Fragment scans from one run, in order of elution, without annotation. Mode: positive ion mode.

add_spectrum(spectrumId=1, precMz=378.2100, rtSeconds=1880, ions=[(360.2216,100),(99.0434,88),(360.2956,79),(319.1217,69),(293.0934,59),(207.0728,55),(117.0505,53),(261.1653,52),(224.0256,52),(329.0388,48),(109.0997,44)])

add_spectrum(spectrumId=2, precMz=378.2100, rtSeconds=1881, ions=[(360.2444,100),(361.0939,61),(318.2757,30),(319.2137,27),(99.0444,17),(359.2849,17),(123.0924,16),(195.1381,15),(343.1601,15),(115.1452,15),(289.2485,14),(97.0801,12),(290.2277,12),(342.3039,11),(101.0875,11),(320.3443,11),(157.1459,10),(315.3120,9),(113.0197,9),(336.2421,8),(196.1413,8),(301.2621,8)])

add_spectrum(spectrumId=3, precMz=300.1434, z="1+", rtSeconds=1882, ions=[(282.2411,100),(283.1550,87),(199.0419,27),(240.0251,19),(200.2153,19),(256.2387,13),(264.1150,12),(258.1593,12),(272.1750,11),(265.2166,10),(254.2659,10),(241.2473,9),(242.2092,8),(243.2550,8),(225.2576,7),(281.2134,7),(184.2287,7),(95.1091,7),(212.1851,6),(168.0401,5),(244.2742,5),(211.1613,4)])

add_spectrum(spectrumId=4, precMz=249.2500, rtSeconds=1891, ions=[(132.1522,100),(118.1312,29),(231.1569,12),(207.2269,2),(203.1759,2),(189.1538,2),(191.1763,2),(205.1991,2),(213.2302,1),(221.1845,1)])

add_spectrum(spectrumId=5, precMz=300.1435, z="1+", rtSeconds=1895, ions=[(282.2788,100),(283.1681,75),(240.1718,19),(199.0741,18),(254.2895,18),(200.1281,15),(258.1710,13),(256.0999,10),(265.1845,7),(259.0846,7),(239.1498,6),(242.1381,6),(264.2519,5),(281.2398,5),(211.2152,5),(243.2029,5),(247.1590,4),(241.1120,4),(223.1052,4),(255.2119,4),(238.1770,4),(224.1550,4)])

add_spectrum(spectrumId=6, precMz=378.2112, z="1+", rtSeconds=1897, ions=[(360.3352,100),(361.2477,46),(318.2956,32),(319.2302,24),(320.1282,20),(123.1527,19),(343.2490,19),(99.0221,17),(248.2108,16),(115.1115,13),(195.2136,12),(289.3234,12),(342.4052,12),(157.0897,11),(315.0647,11),(97.0595,10),(155.1232,9),(332.1458,9),(290.2346,8),(316.2225,8),(137.1803,8),(293.0524,7)])

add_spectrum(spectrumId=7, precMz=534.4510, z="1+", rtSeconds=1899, ions=[(517.3760,100),(516.4400,82),(474.1454,38),(499.3239,33),(476.2817,22),(515.7704,19),(525.2836,18),(475.2185,17),(446.2294,13),(439.2608,13),(452.4134,11),(447.2687,11),(449.2376,8),(477.1489,8),(525.9517,8),(404.3184,8),(498.3033,8),(490.2452,7),(491.2260,7),(123.0522,6),(391.2942,6),(309.2781,6)])

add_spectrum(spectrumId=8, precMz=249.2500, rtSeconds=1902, ions=[(132.1533,100),(118.1339,30),(231.1754,10),(189.1760,3),(207.0690,2),(205.0608,2),(191.1914,2),(161.2023,2),(213.2043,1),(123.0780,1),(133.0423,1)])

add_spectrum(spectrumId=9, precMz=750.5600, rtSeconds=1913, ions=[(732.7256,100),(690.5128,52),(731.8768,30),(689.7005,28),(692.5929,27),(733.6585,21),(665.3809,21),(691.8182,19),(688.8420,16),(620.5343,16),(663.5530,16),(715.6170,15),(283.3142,15),(706.2213,14),(494.4453,13),(650.4165,12),(562.4531,11),(493.4734,11),(626.8344,11),(714.1476,11),(662.5875,10),(676.4762,10)])

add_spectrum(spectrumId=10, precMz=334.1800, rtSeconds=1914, ions=[(316.1736,100),(317.1486,56),(215.1818,44),(276.1951,21),(299.1647,19),(274.1882,19),(171.0759,15),(105.0126,15),(99.0034,15),(101.1139,14),(149.0689,13),(292.3242,10),(202.1740,9),(113.1488,9),(290.1852,8),(249.1297,8),(115.1026,8),(298.3139,8),(260.1907,8),(111.1198,7),(109.0496,6),(175.1603,6)])

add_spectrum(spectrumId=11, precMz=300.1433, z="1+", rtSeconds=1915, ions=[(282.1125,100),(283.2396,87),(199.1016,33),(200.1821,21),(240.2230,16),(254.2398,13),(242.0389,13),(258.1336,13),(241.1120,11),(264.1597,11),(265.2875,11),(212.2576,8),(256.0654,8),(259.0954,7),(244.2260,6),(237.1595,6),(183.2217,5),(268.2747,5),(255.2303,5),(211.1939,5),(170.2225,5),(207.2267,4)])

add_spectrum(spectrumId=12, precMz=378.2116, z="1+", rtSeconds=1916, ions=[(360.2148,100),(360.2527,98),(317.1448,72),(318.2122,64),(113.0595,61),(199.1315,60),(360.1266,56),(141.0907,56),(99.0435,53),(359.2556,51),(320.1975,49),(97.0641,48),(121.1013,46),(92.1237,44),(206.0181,41),(116.8982,38),(155.1947,36),(207.8866,34),(164.9724,33)])

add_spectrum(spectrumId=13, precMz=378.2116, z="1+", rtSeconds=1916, ions=[(360.2983,100),(361.2263,48),(318.1439,30),(319.2465,24),(359.3203,19),(320.2258,18),(115.0932,18),(248.0771,17),(99.0610,16),(343.3130,13),(97.1120,12),(317.3271,10),(334.3118,9),(157.1664,8),(342.2459,8),(141.1223,8),(101.1365,7),(332.0959,7),(113.1332,7),(293.0993,7),(155.1621,6),(195.2445,6)])

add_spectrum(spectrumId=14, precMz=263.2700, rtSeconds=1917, ions=[(132.1379,100),(104.9919,7),(146.1535,2)])

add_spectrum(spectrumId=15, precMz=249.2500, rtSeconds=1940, ions=[(132.1151,100),(118.1192,29),(231.1690,10),(189.1169,3),(207.2106,2),(203.2148,1),(191.0911,1),(221.1412,1)])

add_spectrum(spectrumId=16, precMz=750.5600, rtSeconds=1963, ions=[(732.7580,100),(283.2613,75),(269.2492,49),(133.0852,36),(689.5432,36),(690.5404,35),(97.0652,33),(650.4105,32),(414.4602,32),(332.7197,30),(216.0073,28),(190.7697,26)])

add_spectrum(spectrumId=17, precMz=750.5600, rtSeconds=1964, ions=[(732.7044,100),(690.5694,41),(731.7178,34),(689.6642,34),(733.5139,29),(692.5934,27),(714.4240,20),(665.4617,17),(704.3301,13),(676.2750,13),(691.8006,11),(663.6137,10),(706.4954,10),(522.4536,10),(620.5444,10),(688.2260,9),(674.6716,9),(617.4376,9),(574.1494,9),(662.5391,8),(591.7563,8),(496.3491,8)])

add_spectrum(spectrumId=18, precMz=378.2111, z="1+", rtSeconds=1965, ions=[(360.1133,100),(360.2826,87),(359.2569,76),(319.1881,55),(318.2097,48),(289.2497,47),(237.8639,47),(360.1786,44),(95.0851,42),(204.1379,40),(141.0899,38),(318.1335,37),(165.0902,37),(274.1303,34),(249.9954,34),(123.1192,32),(318.2414,31),(99.9206,30)])

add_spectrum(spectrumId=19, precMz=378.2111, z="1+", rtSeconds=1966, ions=[(360.3216,100),(361.2291,54),(318.2017,37),(319.2050,25),(320.2288,24),(248.1994,18),(113.1127,16),(97.1289,15),(343.2247,15),(334.3099,14),(317.3468,13),(342.2810,13),(293.0504,12),(157.1879,12),(289.1537,12),(195.2166,11),(315.2276,10),(101.1018,10),(290.2451,9),(141.1727,9),(316.3659,9),(332.0599,7)])

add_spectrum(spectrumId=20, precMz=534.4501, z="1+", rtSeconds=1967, ions=[(516.3603,100),(517.3069,97),(525.5223,31),(499.3696,24),(474.4466,24),(476.2701,20),(475.2961,20),(449.2446,19),(446.4638,15),(477.1904,13),(404.2690,13),(439.2700,12),(488.8513,11),(498.4829,11),(490.0606,9),(452.3953,8),(309.3085,7),(414.3207,7),(460.3539,6),(457.2456,6),(481.2085,6),(279.2016,6)])

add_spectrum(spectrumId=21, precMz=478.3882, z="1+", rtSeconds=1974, ions=[(478.3919,100),(461.2774,93),(460.3522,88),(419.1949,33),(459.3831,25),(418.1664,22),(443.2661,22),(421.2643,18),(392.8977,18),(420.2065,17),(442.2484,13),(433.4109,13),(417.3919,13),(434.3010,12),(415.0667,12),(391.3160,9),(435.2313,9),(365.0643,9),(389.3569,8),(348.2062,8),(379.1683,8),(363.9500,8)])

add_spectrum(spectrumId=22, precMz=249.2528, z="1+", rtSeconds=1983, ions=[(132.1256,100),(118.1333,29),(231.1586,10),(189.1247,2),(203.1591,2),(207.1746,2),(187.1730,1),(205.1054,1),(232.1490,1),(191.1664,1)])

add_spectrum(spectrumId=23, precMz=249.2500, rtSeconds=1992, ions=[(132.1335,100),(118.1572,30),(231.1710,10),(189.2155,3),(207.2324,2),(203.1844,2),(221.1226,2),(191.1440,2),(175.1385,1),(205.1365,1)])

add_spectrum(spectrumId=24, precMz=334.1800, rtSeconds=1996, ions=[(316.2314,100),(317.1665,97),(215.2166,66),(276.1762,38),(274.1424,34),(97.1215,28),(299.2441,25),(115.0429,22),(105.0587,21),(290.1961,18),(113.0742,17),(169.1520,15),(148.9898,14),(137.1047,11),(273.2246,11),(260.0080,10),(249.2318,9),(111.0753,9),(109.0653,9),(251.0166,9),(257.2790,9),(136.0538,8)])

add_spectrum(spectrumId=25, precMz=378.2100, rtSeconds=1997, ions=[(360.2811,100),(319.1710,82),(360.1925,67),(348.8123,58),(318.1462,57),(162.8922,57),(333.4120,53),(310.1375,51),(101.9893,50),(321.1408,49),(156.1157,48),(145.9097,46)])

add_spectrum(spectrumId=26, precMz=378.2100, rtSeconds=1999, ions=[(360.3036,100),(361.3239,53),(318.2650,34),(319.2844,28),(359.4094,24),(99.0397,23),(320.2336,20),(248.1807,18),(97.1098,17),(157.1167,17),(113.1236,14),(123.0464,13),(343.3662,11),(115.1082,11),(336.3960,9),(139.1483,9),(133.0611,9),(95.0740,9),(289.2121,7),(332.8786,7),(109.1444,7),(290.2569,7)])

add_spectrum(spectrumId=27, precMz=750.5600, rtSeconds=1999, ions=[(750.5575,100),(732.7582,81),(689.5362,73),(283.2613,68),(690.5397,42),(626.5821,40),(123.1161,39),(204.0446,38),(95.0846,38),(564.2245,31),(198.7830,31),(615.2235,28),(615.1754,27)])

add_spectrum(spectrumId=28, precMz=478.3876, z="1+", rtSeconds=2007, ions=[(478.3923,100),(460.3780,78),(461.3127,72),(418.0685,39),(419.2715,34),(459.4093,24),(443.3797,21),(420.2961,17),(433.3779,14),(421.2074,12),(442.5327,11),(415.3403,11),(391.2221,10),(393.2393,10),(435.2428,9),(157.0768,9),(469.4173,9),(389.2978,8),(365.2068,7),(390.3703,7),(404.3062,7),(347.3229,7)])

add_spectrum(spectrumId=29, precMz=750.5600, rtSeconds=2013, ions=[(750.5572,100),(732.7603,99),(283.2640,87),(255.2315,61),(689.5333,56),(690.5281,55),(269.2475,51),(197.8320,33),(435.7124,32),(391.6955,31),(142.1182,28),(219.9874,27),(92.0200,27),(197.8779,27),(135.8873,27),(197.8644,25)])

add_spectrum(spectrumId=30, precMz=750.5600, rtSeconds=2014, ions=[(732.7361,100),(689.7629,39),(731.8716,37),(690.7076,33),(665.3966,26),(692.5802,20),(733.6557,20),(662.4117,15),(620.5139,14),(691.8527,12),(715.6227,12),(676.6225,11),(562.3807,11),(493.5085,10),(283.2376,10),(465.4865,10),(714.4490,10),(575.6047,10),(494.3737,10),(577.4493,9),(617.5027,8),(678.7653,8)])

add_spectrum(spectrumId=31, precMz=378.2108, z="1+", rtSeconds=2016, ions=[(360.2762,100),(361.2244,50),(318.1342,47),(319.2518,20),(359.3197,17),(248.1573,14),(343.1853,14),(320.2433,14),(99.1177,14),(290.2238,13),(113.1014,12),(157.1392,11),(123.1452,11),(315.2531,10),(332.2730,8),(141.1734,8),(342.1734,8),(101.1358,8),(334.1191,8),(115.1204,8),(195.1795,7),(316.2477,6)])

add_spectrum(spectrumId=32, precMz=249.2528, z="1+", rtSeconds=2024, ions=[(132.1737,100),(118.1403,31),(231.1688,10),(191.1282,2),(203.1936,2),(207.2237,2),(189.1898,2),(205.1919,1)])

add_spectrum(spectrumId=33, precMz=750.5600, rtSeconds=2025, ions=[(732.7607,100),(283.2616,84),(689.5234,75),(255.2303,45),(690.5439,43),(309.1927,38),(639.8148,37),(284.2652,37),(269.2435,35),(678.8099,33),(145.0112,33),(237.7309,32),(293.9328,32),(200.1293,31),(163.1681,30),(110.9943,28),(262.0591,27),(123.8945,27)])

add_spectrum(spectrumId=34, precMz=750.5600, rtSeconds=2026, ions=[(732.7147,100),(690.5704,52),(665.1742,29),(692.5396,28),(733.6674,27),(689.7535,26),(731.7259,22),(691.8687,19),(715.4517,15),(662.5441,14),(591.6116,14),(687.4677,13),(283.1936,12),(479.4144,11),(626.8040,11),(712.3804,10),(493.3928,10),(465.4047,10),(606.4008,10),(693.3017,10),(620.3863,10),(714.0175,9)])

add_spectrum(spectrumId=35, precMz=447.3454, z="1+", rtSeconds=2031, ions=[(290.1384,100),(141.1428,95),(289.0661,64),(447.3398,62),(142.1588,50),(85.1023,30),(308.1777,28),(99.0860,26),(431.2128,21),(430.3540,20),(307.1320,18),(429.5285,10),(149.0622,9),(388.1742,9),(413.1866,7),(390.3255,6),(318.2359,4),(412.0367,4),(371.2859,3),(385.3059,3),(402.6560,3),(363.0517,3)])

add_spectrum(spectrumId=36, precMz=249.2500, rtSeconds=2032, ions=[(132.1253,100),(118.1013,25),(231.1168,10),(189.1631,3),(203.1229,3),(207.1489,2),(191.1467,2),(161.2059,1),(187.1661,1)])

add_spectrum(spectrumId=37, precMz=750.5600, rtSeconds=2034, ions=[(732.7299,100),(690.6235,35),(689.7579,29),(731.7299,22),(733.6408,21),(665.0339,18),(715.5204,15),(691.8358,15),(692.5565,15),(687.3785,13),(665.8845,13),(620.5070,12),(626.6541,10),(575.7108,8),(704.6606,8),(507.5013,8),(676.3918,8),(479.4002,7),(706.1027,7),(649.3743,6),(283.2985,6),(707.7116,6)])

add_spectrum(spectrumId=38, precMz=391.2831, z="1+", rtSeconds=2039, ions=[(148.9816,100),(391.2867,96),(280.1411,88),(150.0292,52),(279.1590,46),(374.2800,42),(113.1055,29),(167.1340,26),(375.2472,25),(332.1465,15),(114.1167,15),(262.1738,12),(168.0934,9),(334.1245,9),(357.1761,8),(356.4100,8),(333.1360,7),(195.0482,6),(261.1966,6),(329.2234,5),(99.0180,4),(348.2026,4)])

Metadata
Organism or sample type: Homo sapiens
Acquired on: LTQ Velos ETD
Material: blood plasma
Method: LC-MS/MS lipidomics, positive mode
Dataset: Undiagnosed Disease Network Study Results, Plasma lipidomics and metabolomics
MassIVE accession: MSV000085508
